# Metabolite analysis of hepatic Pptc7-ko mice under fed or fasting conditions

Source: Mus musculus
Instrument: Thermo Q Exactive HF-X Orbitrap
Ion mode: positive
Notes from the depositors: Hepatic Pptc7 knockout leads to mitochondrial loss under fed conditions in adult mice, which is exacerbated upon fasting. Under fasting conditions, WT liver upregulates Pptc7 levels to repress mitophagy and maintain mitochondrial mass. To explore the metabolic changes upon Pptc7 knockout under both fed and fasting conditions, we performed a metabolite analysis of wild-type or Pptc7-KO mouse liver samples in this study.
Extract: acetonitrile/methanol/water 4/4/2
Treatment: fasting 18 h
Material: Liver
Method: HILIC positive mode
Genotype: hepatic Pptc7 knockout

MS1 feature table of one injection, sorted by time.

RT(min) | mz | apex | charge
12.56 | 182.115 | 1.4e6 | -
12.56 | 664.457 | 7.9e5 | 1
12.56 | 159.105 | 2.9e5 | -
12.56 | 222.055 | 2.9e5 | -
12.56 | 276.191 | 2.6e5 | -
12.56 | 238.110 | 2.5e5 | -
12.58 | 198.089 | 2.4e5 | -
12.59 | 161.130 | 2.7e6 | -
12.59 | 101.060 | 1.5e6 | -
12.59 | 159.638 | 9.9e5 | -
12.59 | 160.630 | 9.7e5 | -
12.59 | 272.017 | 2.3e5 | -
12.60 | 86.909 | 1.3e6 | -
12.62 | 160.004 | 4.4e5 | -
12.63 | 335.064 | 2.9e5 | -
12.67 | 103.123 | 2.8e5 | -
12.67 | 186.052 | 2.5e5 | -
12.68 | 336.057 | 6.8e5 | -
12.69 | 663.454 | 1.4e6 | -
12.69 | 225.207 | 4.5e5 | 1
12.69 | 274.274 | 3.9e5 | -
12.70 | 124.087 | 5.8e5 | -
12.70 | 118.123 | 4.0e5 | -
12.70 | 241.129 | 2.4e5 | -
12.74 | 721.507 | 5.1e5 | 1
12.74 | 111.056 | 3.7e5 | -
12.74 | 288.290 | 2.3e5 | -
12.77 | 101.071 | 3.8e5 | -
12.81 | 79.990 | 3.5e5 | -
12.81 | 230.248 | 3.3e5 | -
12.82 | 169.986 | 4.8e5 | -
12.83 | 181.028 | 1.6e6 | -
12.83 | 105.043 | 1.5e6 | -
12.83 | 116.107 | 3.3e5 | -
12.83 | 128.954 | 3.0e5 | -
12.87 | 455.163 | 1.1e6 | 1
12.89 | 106.087 | 8.1e5 | -
12.89 | 90.092 | 4.7e5 | -
12.89 | 86.097 | 2.3e5 | -
12.89 | 86.909 | 2.2e5 | -
